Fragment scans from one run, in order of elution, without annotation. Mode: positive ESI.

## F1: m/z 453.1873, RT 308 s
97.063 <6%>
139.110 <5%>
145.101 <5%>
157.098 <6%>
176.116 <6%>
187.111 <7%>
189.165 <5%>
223.160 <5%>
247.106 <6%>
260.739 <6%>
387.220 <9%>
413.237 <7%>
413.272 <7%>
419.334 <7%>
419.744 <5%>
450.353 <6%>
451.310 <8%>
453.191 <100%>

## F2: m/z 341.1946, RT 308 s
84.077 <4%>
95.085 <4%>
100.017 <4%>
105.033 <22%>
163.075 <70%>
179.183 <4%>
197.055 <4%>
233.080 <4%>
233.172 <5%>
259.168 <4%>
305.168 <4%>
320.747 <4%>
323.188 <5%>
325.325 <4%>
338.240 <4%>
339.106 <12%>
339.218 <4%>
341.193 <100%>

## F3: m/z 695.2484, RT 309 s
247.156 <2%>
335.220 <6%>
337.105 <27%>
338.108 <2%>
381.064 <4%>
381.132 <100%>
381.230 <3%>
382.136 <23%>
383.142 <3%>
692.396 <2%>
693.408 <2%>
693.442 <3%>

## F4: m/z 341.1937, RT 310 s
77.004 <2%>
82.072 <2%>
105.033 <12%>
123.115 <2%>
163.077 <41%>
164.081 <4%>
197.015 <3%>
212.253 <2%>
235.097 <2%>
281.138 <2%>
281.244 <2%>
282.852 <3%>
286.129 <4%>
287.235 <2%>
296.164 <2%>
339.112 <10%>
339.304 <2%>
341.195 <100%>

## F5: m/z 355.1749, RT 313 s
79.051 <10%>
81.070 <12%>
103.076 <10%>
109.103 <9%>
124.082 <11%>
145.099 <18%>
161.108 <10%>
171.113 <19%>
179.073 <12%>
196.128 <13%>
215.185 <11%>
273.228 <10%>
279.235 <13%>
282.207 <10%>
287.107 <17%>
331.222 <10%>
338.228 <14%>
355.174 <100%>

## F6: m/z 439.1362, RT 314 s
119.086 <6%>
163.076 <7%>
165.132 <6%>
167.112 <7%>
169.077 <6%>
195.140 <10%>
213.132 <8%>
243.150 <8%>
271.147 <7%>
279.285 <13%>
292.140 <7%>
369.189 <11%>
371.184 <7%>
391.139 <7%>
391.224 <6%>
400.202 <7%>
437.293 <13%>
439.137 <100%>

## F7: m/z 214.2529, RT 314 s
84.961 <8%>
85.100 <5%>
91.056 <4%>
93.075 <8%>
95.086 <7%>
107.080 <6%>
111.079 <8%>
112.990 <5%>
123.101 <6%>
133.102 <18%>
149.130 <10%>
172.956 <6%>
172.993 <6%>
173.955 <10%>
177.124 <7%>
179.926 <7%>
195.136 <20%>
214.255 <100%>

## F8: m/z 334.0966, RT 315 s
105.034 <9%>
149.060 <100%>
150.063 <14%>
197.012 <2%>
215.023 <3%>
334.097 <19%>

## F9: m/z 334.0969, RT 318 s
105.033 <11%>
149.060 <100%>
150.063 <15%>
197.013 <3%>
215.023 <4%>
334.097 <26%>

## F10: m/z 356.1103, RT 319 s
105.034 <16%>
149.059 <100%>
150.063 <2%>
197.013 <2%>
215.024 <3%>
285.065 <2%>
311.080 <2%>
356.109 <21%>

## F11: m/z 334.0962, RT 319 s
105.033 <12%>
149.060 <100%>
150.064 <12%>
197.013 <3%>
215.023 <4%>
334.097 <23%>

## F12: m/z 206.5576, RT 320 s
77.039 <2%>
94.063 <2%>
95.051 <5%>
105.034 <100%>
160.993 <5%>
165.112 <15%>
166.096 <3%>
168.990 <3%>
179.002 <15%>
195.050 <36%>
196.036 <2%>
196.123 <7%>
197.014 <31%>
198.016 <10%>
200.985 <2%>
203.019 <3%>
204.054 <20%>
205.054 <4%>

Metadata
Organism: Homo sapiens
Instrument: maXis
Material: feces
Project: Danone fermentation study
